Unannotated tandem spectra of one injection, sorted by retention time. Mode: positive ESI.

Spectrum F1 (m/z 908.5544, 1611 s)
SMALL, ≤ 25 % | 107.0747, 226.1332, 255.7281, 293.1729, 311.1528, 314.1863, 317.7144, 326.3370, 331.2006, 341.2153, 348.3098, 355.3110, 357.1424, 358.0790, 365.1415, 398.2576, 440.1595, 478.2615, 515.5202, 712.2329, 719.5260, 788.4479, 892.5140, 894.6060, 895.7005
LARGE, > 25 % | 105.0705, 106.0708, 893.5575

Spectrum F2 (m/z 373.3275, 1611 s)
SMALL, ≤ 25 % | 95.0816, 97.0946, 98.1016, 109.0983, 111.1098, 120.0761, 121.0943, 122.0512, 137.1324, 148.1139, 149.1245, 169.1681, 264.2771, 274.2501, 288.1623, 288.2730, 294.2723, 299.2920, 300.3059, 302.2713, 340.3196, 354.0616, 356.0251, 356.4389, 371.3132, 371.4480
LARGE, > 25 % | 355.3205, 356.3188

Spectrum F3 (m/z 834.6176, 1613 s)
SMALL, ≤ 25 % | 105.0720, 117.0853, 133.0796, 302.1015, 309.1919, 309.9207, 316.2927, 321.7497, 333.2345, 371.2258, 384.3344, 423.3234, 432.1772, 441.2629, 446.4439, 477.1048, 553.4330, 635.3960, 636.3861, 670.9559, 721.0333, 729.7128, 793.5755, 817.5893, 818.5865, 819.6015, 820.5744
LARGE, > 25 % | 834.6133

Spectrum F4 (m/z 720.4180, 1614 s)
SMALL, ≤ 25 % | 97.0939, 109.0997, 144.0645, 279.1646, 304.6878, 310.8780, 347.1039, 348.1193, 351.2666, 352.3223, 356.3362, 357.3311, 374.3357, 389.0982, 473.3423, 557.3572, 577.5557, 579.5341, 580.5307, 621.4047, 622.4429, 663.0494, 687.4086, 705.4559, 717.5840, 718.5197, 718.8029
LARGE, > 25 % | 720.4266

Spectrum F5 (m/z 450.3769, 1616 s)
SMALL, ≤ 25 % | 97.0641, 100.0785, 103.0503, 109.1053, 119.0841, 132.0011, 139.1107, 146.1229, 150.0935, 276.2184, 279.1314, 307.0968, 309.1914, 337.2657, 340.2126, 369.1353, 379.2420, 395.3533, 408.1062, 413.3463, 415.3561, 416.1445, 431.2482, 448.2752, 448.4033
LARGE, > 25 % | 105.0690, 121.0656, 145.1201

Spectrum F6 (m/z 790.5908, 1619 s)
SMALL, ≤ 25 % | 105.0632, 111.1128, 133.0853, 259.1653, 309.1896, 315.2955, 337.2529, 338.2498, 353.2201, 355.2622, 356.2652, 373.2743, 374.2754, 389.2701, 390.2706, 445.3274, 446.3332, 463.3408, 464.3441, 591.3477, 605.3793, 773.5604, 774.5610, 775.5684, 776.5798, 777.5241, 783.9919
LARGE, > 25 % | 790.5889

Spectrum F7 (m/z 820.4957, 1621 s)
SMALL, ≤ 25 % | 103.0549, 106.0769, 129.0151, 133.0901, 273.0902, 330.1843, 357.1528, 361.2162, 371.2111, 404.2297, 419.2553, 423.2974, 425.2116, 434.2695, 478.2780, 595.3506, 701.3982, 805.4914, 806.5535, 815.0742
LARGE, > 25 % | 105.0673, 329.1615, 403.2331, 699.4106, 700.4207, 803.4697, 804.4698, 820.4969

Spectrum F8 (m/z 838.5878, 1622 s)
SMALL, ≤ 25 % | 107.0790, 117.1112, 133.0754, 135.0760, 269.7271, 279.1648, 291.2272, 292.2485, 299.1886, 311.2769, 357.1376, 366.2195, 377.2710, 421.2739, 425.2313, 437.3042, 441.1815, 504.1330, 688.5407, 720.4615, 745.5045, 746.4974, 802.7631, 823.5598, 831.5036, 833.1660
LARGE, > 25 % | 822.5480, 838.5897

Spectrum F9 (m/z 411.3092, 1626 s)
SMALL, ≤ 25 % | 85.0973, 95.0037, 96.0379, 105.0867, 125.0720, 127.0607, 133.0774, 211.2275, 247.1999, 299.1050, 312.2853, 313.2240, 321.2083, 333.3004, 350.2103, 373.1365, 373.2397, 375.2724, 376.3270, 377.2487, 378.3270, 378.4149, 394.2508, 409.2212, 409.4148
LARGE, > 25 % | 121.0589, 271.1438, 411.3095

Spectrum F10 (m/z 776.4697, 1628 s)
SMALL, ≤ 25 % | 95.0824, 103.0527, 106.0698, 119.0874, 121.0645, 131.0790, 133.0846, 269.1483, 309.1857, 329.1899, 353.2160, 373.2148, 459.2565, 477.2871, 478.2798, 552.3292, 553.3682, 657.3860, 760.4487, 761.4781, 762.4946, 763.5096
LARGE, > 25 % | 105.0670, 551.3236, 655.3832, 656.3943, 759.4446, 776.4706

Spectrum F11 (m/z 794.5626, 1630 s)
SMALL, ≤ 25 % | 91.0488, 93.0673, 107.0934, 121.0633, 122.0601, 133.0810, 273.2278, 289.2564, 291.2387, 292.2452, 294.7029, 309.1855, 317.2383, 323.1783, 333.2250, 335.2456, 425.2646, 483.3409, 644.4542, 701.4781, 702.4930, 703.4959, 759.5116, 777.5394, 777.7988, 778.5330, 779.5299
LARGE, > 25 % | 794.5613

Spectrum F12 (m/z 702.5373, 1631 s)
SMALL, ≤ 25 % | 97.1009, 117.0969, 133.0877, 271.2584, 309.1913, 310.1874, 315.2869, 327.2103, 353.2082, 371.2299, 373.1192, 374.1189, 397.2403, 441.2687, 459.2814, 465.3769, 503.3064, 504.3047, 597.4595, 613.4276, 641.4722, 686.5099, 687.5198, 688.5120, 689.4700
LARGE, > 25 % | 685.5082, 702.5338

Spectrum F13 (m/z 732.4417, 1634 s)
SMALL, ≤ 25 % | 106.0706, 109.1032, 121.0640, 133.0886, 269.1480, 329.1913, 373.2176, 403.2265, 415.2442, 419.2571, 463.2694, 508.3020, 523.2959, 575.4953, 591.5010, 613.3666, 691.2784, 717.4496, 718.4955, 719.4982, 730.4729
LARGE, > 25 % | 105.0676, 507.2976, 611.3586, 612.3614, 715.4198, 716.4174, 732.4509

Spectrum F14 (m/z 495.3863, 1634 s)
SMALL, ≤ 25 % | 93.0660, 99.0429, 103.0702, 113.0178, 131.0385, 136.0860, 137.0897, 181.0746, 297.1598, 309.2167, 319.2361, 357.1506, 358.1471, 359.1631, 367.3420, 389.2113, 413.2328, 415.3153, 416.2563, 417.3208, 435.2519, 436.1158, 458.2996, 459.3360, 461.3352, 462.3135
LARGE, > 25 % | 130.0367, 493.3010

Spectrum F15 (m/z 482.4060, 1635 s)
SMALL, ≤ 25 % | 95.0786, 103.0799, 109.0897, 130.0385, 133.0857, 146.1129, 151.0912, 152.0878, 255.2332, 269.2618, 283.0013, 284.1826, 285.1754, 305.2444, 308.2936, 315.2950, 345.2212, 351.1401, 387.3515, 420.1527, 421.3467, 448.3407, 466.3839, 467.3968, 480.4426, 482.4010
LARGE, > 25 % | 283.1761, 465.3810

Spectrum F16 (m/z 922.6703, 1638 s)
LARGE, > 25 % | 131.0589, 268.1769, 299.2572, 313.2708, 315.2021, 317.2790, 330.1345, 337.2277, 341.3101, 411.3333, 436.2427, 442.2717, 462.0388, 467.3465, 481.3475, 514.3435, 516.4767, 532.5939, 535.4223, 556.3975, 584.5284, 722.8337, 737.5400, 869.2034, 879.6129, 890.7020, 907.6188, 908.6450

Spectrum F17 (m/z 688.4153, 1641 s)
SMALL, ≤ 25 % | 106.0714, 121.0597, 283.2737, 305.2485, 336.1669, 337.1536, 349.2687, 353.1664, 359.2021, 376.1909, 398.1704, 464.2707, 465.2795, 478.3065, 503.3123, 535.2978, 568.3386, 671.3979, 672.4006, 673.4453, 674.4891, 675.4742
LARGE, > 25 % | 105.0678, 335.1641, 357.1430, 358.1503, 463.2661, 567.3321

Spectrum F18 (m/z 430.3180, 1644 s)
SMALL, ≤ 25 % | 91.0494, 93.0612, 105.0740, 107.0536, 117.0657, 119.0792, 121.0650, 267.1600, 271.1549, 277.2180, 285.1682, 286.1690, 291.2298, 292.2261, 335.2610, 411.3078
LARGE, > 25 % | 430.3211

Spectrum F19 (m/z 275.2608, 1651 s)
SMALL, ≤ 25 % | 50.9739, 139.8947, 273.1516, 273.2433
LARGE, > 25 % | 107.0718, 108.0723

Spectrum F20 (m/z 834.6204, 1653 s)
SMALL, ≤ 25 % | 99.1223, 103.0736, 121.0661, 129.0953, 130.0792, 221.1357, 273.1927, 283.1671, 288.0757, 310.1879, 316.2791, 356.7177, 357.1469, 423.2937, 425.2162, 441.2989, 448.2404, 523.3113, 642.5072, 701.4562, 731.9363, 745.5333, 749.5405, 817.5885, 818.5842, 819.5894, 821.5605
LARGE, > 25 % | 834.6190

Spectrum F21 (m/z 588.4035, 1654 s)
SMALL, ≤ 25 % | 177.1109, 265.1654, 286.2969, 287.2275, 308.2656, 330.3055, 370.1919, 371.2390, 391.3405, 417.3487, 442.2556, 459.2819, 503.3160, 504.7399, 562.3566, 586.5051
LARGE, > 25 % | 117.0868, 133.0834, 285.2773, 297.2443, 309.2004, 327.1865, 329.3053, 341.2662, 353.2177, 397.2540, 485.2972, 588.4108

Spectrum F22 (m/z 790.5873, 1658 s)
SMALL, ≤ 25 % | 103.0782, 105.0622, 117.0880, 131.0788, 133.0864, 265.1662, 272.1685, 307.3102, 309.1848, 315.2874, 353.2160, 354.2256, 357.1499, 397.2467, 398.2573, 442.2709, 461.3005, 485.2987, 591.3571, 592.3723, 614.4409, 773.5568, 773.7836, 774.5599, 774.8679, 775.5504, 777.5334
LARGE, > 25 % | 790.5910

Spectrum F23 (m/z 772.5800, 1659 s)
SMALL, ≤ 25 % | 107.0453, 109.0975, 113.0759, 133.0842, 153.1082, 273.1990, 285.2089, 287.2576, 291.2157, 313.8960, 327.1620, 329.1755, 331.2487, 335.7576, 339.2408, 354.3628, 389.2914, 396.7548, 424.3742, 457.1086, 465.3527, 571.2291, 573.4863, 597.3259, 690.3636, 755.5450, 768.0524
LARGE, > 25 % | 772.5714

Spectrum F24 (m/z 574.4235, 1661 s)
SMALL, ≤ 25 % | 119.0816, 121.0693, 269.1733, 270.1804, 285.2852, 309.1848, 311.1958, 317.2453, 329.3096, 331.2559, 336.2559, 337.2045, 371.2261, 482.3495, 555.4453, 571.4727, 572.4509
LARGE, > 25 % | 133.0880, 291.2316, 305.2512, 315.1780, 335.2545, 355.2140, 481.3480, 499.3618, 554.4336, 557.4063, 558.4063

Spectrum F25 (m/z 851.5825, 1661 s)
LARGE, > 25 % | 95.0802, 99.0349, 118.0647, 254.1354, 285.2256, 292.0580, 293.2407, 303.0799, 325.2213, 329.3107, 331.3140, 344.2195, 355.0711, 365.1953, 420.1479, 457.2715, 459.2469, 486.3118, 492.2647, 532.8090, 542.1442, 630.4700, 640.0561, 650.4108, 701.4793, 793.3698, 837.4485, 843.5770

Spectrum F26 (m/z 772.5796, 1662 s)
SMALL, ≤ 25 % | 99.0765, 111.0394, 115.0731, 146.0562, 157.1200, 161.1311, 274.1682, 291.2024, 293.6838, 307.1615, 316.1857, 329.1695, 423.3459, 424.3033, 457.0493, 465.3351, 465.4409, 534.9764, 549.4022, 552.3562, 588.3533, 714.3489, 722.4488, 755.5438, 756.5540, 758.1887, 765.8022
LARGE, > 25 % | 772.5796

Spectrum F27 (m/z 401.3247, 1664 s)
SMALL, ≤ 25 % | 91.0508, 95.0804, 97.0605, 103.0521, 105.0761, 107.0818, 111.0027, 113.0943, 119.0866, 121.1044, 155.1011, 259.2053, 260.2059, 273.1985, 278.2151, 279.2094, 281.2059, 282.1845, 283.2542, 296.2331, 297.2196, 311.2987, 347.2993, 366.2928
LARGE, > 25 % | 277.2194, 295.2279, 365.3049, 399.3100

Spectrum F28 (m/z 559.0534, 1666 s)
SMALL, ≤ 25 % | 105.0669, 117.0877, 265.1584, 277.2269, 283.1699, 291.2260, 305.2447, 306.2437, 309.1928, 310.1911, 329.2936, 349.2786, 353.2141, 397.2518, 398.2477, 399.2449, 404.2387, 415.2473, 525.3726, 541.3792, 547.3351
LARGE, > 25 % | 121.0664, 133.0870, 285.2756, 403.2271, 423.3152, 543.3909, 544.3878

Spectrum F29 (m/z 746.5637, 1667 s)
SMALL, ≤ 25 % | 107.0535, 110.0561, 117.0878, 121.0711, 129.0896, 133.0917, 265.1621, 291.2321, 309.2020, 315.2876, 327.1968, 353.2227, 365.1557, 397.2477, 423.3067, 432.3037, 503.2934, 547.3361, 548.3286, 553.4346, 605.5527, 657.4636, 729.5343, 730.5397, 731.5395, 733.5076, 743.5301
LARGE, > 25 % | 746.5626

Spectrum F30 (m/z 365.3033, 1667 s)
SMALL, ≤ 25 % | 93.0628, 149.0926, 265.9753, 277.2180, 289.2161, 291.0482, 291.2356, 295.8171, 296.2357, 297.2402, 305.1398, 345.2718, 346.3868, 347.1864, 350.1428
LARGE, > 25 % | 93.8985, 99.0374, 105.0647, 111.0630, 136.0734, 251.0490, 252.0401, 253.0516, 281.0858, 295.0674, 295.2284, 363.2568

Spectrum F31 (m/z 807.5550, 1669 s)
SMALL, ≤ 25 % | 117.0982, 283.1622, 296.2121, 297.2355, 307.2490, 309.1856, 317.7013, 327.7639, 329.3192, 339.7096, 415.8121, 585.4907, 611.4890, 661.3903, 791.5279, 799.0481, 800.5690, 802.0311
LARGE, > 25 % | 133.0892, 265.1704, 285.2855, 295.6854, 353.2321, 372.2869, 424.3299, 799.5416, 800.0336, 807.5621

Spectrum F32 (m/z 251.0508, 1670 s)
SMALL, ≤ 25 % | 107.0871, 113.0122, 114.0349, 131.0424, 152.0655, 168.8495
LARGE, > 25 % | 94.0399, 95.0462, 153.0807, 168.0528, 251.0478

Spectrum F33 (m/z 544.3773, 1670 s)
SMALL, ≤ 25 % | 177.1057, 265.1548, 284.1649, 286.2903, 310.2000, 323.1388, 403.2213, 441.3136, 501.3598, 512.2614, 526.3109, 529.3348, 542.5043
LARGE, > 25 % | 89.0617, 111.1074, 113.0623, 117.0971, 131.0687, 133.0862, 285.2793, 309.1918, 327.2032, 329.2990, 353.2087, 355.2401, 397.2531, 415.2534, 542.1779

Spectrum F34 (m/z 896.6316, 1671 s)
LARGE, > 25 % | 91.0554, 113.0534, 118.1021, 252.0547, 284.0006, 291.2293, 300.1994, 309.0433, 318.2391, 323.2510, 328.0893, 328.9914, 357.1447, 359.1454, 365.1391, 413.1602, 423.3008, 424.3205, 480.1575, 485.9317, 501.0513, 505.2053, 525.3071, 590.4434, 633.2164, 690.5948, 791.6543, 823.3710

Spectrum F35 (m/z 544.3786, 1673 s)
SMALL, ≤ 25 % | 254.1386, 283.1756, 309.1924, 327.2030, 333.2014, 341.1691, 355.2277, 367.2579, 371.2149, 398.2552, 415.2545, 459.2842, 503.2996, 504.3231, 507.3198, 542.1872, 542.3499, 542.5227
LARGE, > 25 % | 89.0563, 95.0790, 117.0878, 131.0692, 133.0839, 285.2813, 329.3077, 353.2197, 397.2581, 485.2960

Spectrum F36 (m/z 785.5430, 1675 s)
SMALL, ≤ 25 % | 102.0673, 113.0595, 117.0860, 133.0842, 274.1740, 283.1711, 285.2891, 295.6909, 296.1945, 305.7455, 309.1932, 326.2209, 327.1978, 327.7544, 329.3011, 349.7816, 350.2729, 357.1431, 361.7402, 371.2343, 372.3109, 476.2987, 540.4662, 679.9129, 777.0183, 777.5322, 778.0213
LARGE, > 25 % | 785.5423

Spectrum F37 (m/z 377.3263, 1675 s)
SMALL, ≤ 25 % | 275.9034, 279.0120, 319.0979, 320.3874
LARGE, > 25 % | 87.9003, 89.0654, 97.1050, 105.0666, 134.0901, 152.0623, 248.9945, 259.1459, 291.1199, 293.2138, 297.2241, 305.0956, 313.2823, 325.0975, 335.2180, 356.1329, 358.7802, 361.2255, 361.3491, 374.2864, 375.3370

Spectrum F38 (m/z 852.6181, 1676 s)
SMALL, ≤ 25 % | 133.1027, 134.0515, 147.0926, 289.0974, 297.1685, 303.1570, 319.0798, 367.2597, 411.1563, 424.3331, 446.1659, 474.3340, 484.3707, 530.4550, 616.3648, 662.4993, 703.5006
LARGE, > 25 % | 291.2170, 292.0511, 423.3108, 497.0367, 542.1498, 674.4480, 701.4826, 702.4688, 836.5791, 846.5920, 852.6143

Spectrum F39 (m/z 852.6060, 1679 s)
SMALL, ≤ 25 % | 95.0852, 252.7168, 283.2386, 292.0500, 295.2660, 317.2440, 335.2520, 357.1294, 381.1018, 394.3656, 401.3333, 505.3495, 511.3536, 542.1569, 543.1656, 675.5178, 689.0191, 701.4554, 702.6877, 703.4696, 787.5674, 837.5902
LARGE, > 25 % | 133.0820, 291.2251, 292.2327, 702.4995, 836.5787, 852.6019

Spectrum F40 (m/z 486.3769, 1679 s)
SMALL, ≤ 25 % | 103.0537, 107.0495, 118.0802, 119.0803, 121.0678, 133.0808, 159.1124, 288.2379, 301.2501, 306.2549, 325.2013, 330.2009, 336.2630, 343.2082, 345.2693, 349.2886, 357.1465, 467.3922, 484.2907
LARGE, > 25 % | 261.2221, 285.1688, 287.2384, 291.2285, 305.2458, 311.1899, 329.1978, 335.2538, 469.3627

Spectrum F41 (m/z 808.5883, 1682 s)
SMALL, ≤ 25 % | 91.0690, 107.0931, 121.1008, 263.1226, 275.2411, 277.2148, 289.2430, 291.2372, 303.2380, 307.2710, 317.2507, 318.1667, 334.2332, 357.1605, 358.1481, 359.2525, 406.7837, 425.2949, 497.3248, 498.2945, 540.3133, 657.4588, 658.4695, 791.5472, 792.5479, 793.5339, 805.3640
LARGE, > 25 % | 808.5798

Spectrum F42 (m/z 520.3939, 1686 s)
SMALL, ≤ 25 % | 105.0655, 115.0670, 120.0855, 133.0994, 271.0679, 289.0727, 291.2297, 300.0780, 301.0846, 330.1249, 344.0887, 349.2688, 357.1357, 374.1275, 404.1461, 407.3089, 425.3019, 446.1926, 447.2998, 483.3505, 484.3555, 500.4066, 505.3368, 518.5078
LARGE, > 25 % | 117.0866, 270.0713, 288.0833, 367.2696

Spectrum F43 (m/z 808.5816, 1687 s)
SMALL, ≤ 25 % | 93.0627, 96.0547, 104.0516, 107.0848, 117.0955, 119.0838, 121.0616, 129.0802, 135.0823, 291.2255, 292.2302, 305.2804, 319.2595, 333.2466, 335.2637, 371.2441, 486.9631, 511.3417, 600.4204, 618.4240, 657.4562, 658.4630, 659.4766, 675.4470, 791.5474, 792.5531, 793.5511
LARGE, > 25 % | 808.5771

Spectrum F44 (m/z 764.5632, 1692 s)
SMALL, ≤ 25 % | 117.0913, 119.0752, 121.0637, 135.0853, 261.2208, 277.2118, 285.2818, 295.6926, 305.2447, 327.7591, 333.2343, 372.7898, 379.2772, 423.3074, 555.3843, 573.4037, 614.4343, 749.5158, 755.0395, 761.5390, 761.8497, 762.5656
LARGE, > 25 % | 133.0841, 291.2350, 335.2551, 613.4299, 747.5297, 748.5297

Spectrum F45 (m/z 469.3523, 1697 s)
SMALL, ≤ 25 % | 270.3112, 299.2134, 304.0760, 305.0940, 314.3578, 315.1987, 341.2227, 353.3193, 357.1441, 444.2249, 452.3794, 454.3020
LARGE, > 25 % | 91.0451, 101.0542, 103.0508, 121.0938, 283.1909, 291.2353, 335.2504, 397.3053, 415.3242, 417.3304, 433.3224, 434.3228, 437.3507, 451.3602, 467.3200, 467.5326

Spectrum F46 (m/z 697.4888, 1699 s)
SMALL, ≤ 25 % | 286.2852, 354.2232, 371.7866, 392.3427, 397.2387, 398.2506, 413.2753, 441.2764, 523.4348
LARGE, > 25 % | 117.0903, 133.0875, 265.1662, 285.2804, 295.6935, 309.2007, 317.6898, 327.1976, 327.7664, 329.3035, 349.7800, 351.1433, 353.2117, 485.2921, 590.8453, 591.3702, 688.9888, 689.4856, 689.9958

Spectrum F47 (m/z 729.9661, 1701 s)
SMALL, ≤ 25 % | 101.0639, 102.9622, 111.0955, 115.0828, 195.0485, 273.1902, 285.2881, 324.2005, 343.2176, 373.1158, 470.7095, 480.3633, 617.4066, 688.1826, 694.4537, 713.2534
LARGE, > 25 % | 283.2654, 481.3489, 501.4144, 512.4329, 544.3803, 547.3239, 591.5005, 688.4897, 697.4831, 713.4722, 714.5200, 727.4843

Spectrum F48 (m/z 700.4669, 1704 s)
SMALL, ≤ 25 % | 252.1691, 265.1629, 286.2776, 295.6917, 305.7478, 309.1865, 317.7003, 327.7574, 328.2627, 330.3093, 349.7686, 350.2701, 353.2191, 371.7815, 397.2404, 591.3644, 688.9782, 689.9793, 690.4820, 700.4656
LARGE, > 25 % | 117.0904, 133.0857, 285.2756, 329.3061, 689.4774, 697.4871, 697.9895, 698.4871

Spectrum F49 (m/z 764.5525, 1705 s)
SMALL, ≤ 25 % | 119.0743, 121.0630, 122.0689, 131.0726, 135.0848, 147.0838, 261.2192, 291.2312, 292.2350, 299.1833, 317.2455, 331.2603, 333.2388, 335.2554, 336.2621, 379.2885, 487.2943, 555.3830, 613.4294, 614.4354, 615.4319, 671.4738, 672.4676, 747.5220, 748.5266, 749.5269, 762.5599
LARGE, > 25 % | 764.5533

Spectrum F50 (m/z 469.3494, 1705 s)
SMALL, ≤ 25 % | 89.0533, 103.0526, 105.0644, 113.0613, 131.0650, 151.0686, 261.1264, 293.2334, 301.2836, 304.3243, 308.2785, 310.2322, 319.3154, 396.1318, 415.3195, 436.3491, 451.2456, 454.3891
LARGE, > 25 % | 109.1040, 177.1057, 287.2338, 291.2311, 315.1773, 364.2918, 397.3075, 455.3456, 467.3036, 467.5408

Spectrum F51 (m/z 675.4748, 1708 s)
SMALL, ≤ 25 % | 121.0659, 131.0710, 265.1641, 295.6921, 305.7444, 309.1891, 328.2563, 330.2206, 349.7722, 397.2415, 399.2425, 568.8543, 569.3547, 583.4124, 660.4719, 667.9595
LARGE, > 25 % | 117.0884, 133.0857, 285.2758, 291.2294, 327.7601, 329.3041, 353.2169, 525.3802, 659.4702, 666.9598, 667.4607, 675.4766

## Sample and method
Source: Bacteria (unidentified marine isolate)
Mass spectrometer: micrOTOF-Q II
Method: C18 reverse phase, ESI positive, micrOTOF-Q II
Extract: ethyl acetate
Material: bacterial culture extract
Medium: A1 liquid medium
Insecticidal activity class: C
Project: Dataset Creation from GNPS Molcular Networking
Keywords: Marine, Bacteria
MassIVE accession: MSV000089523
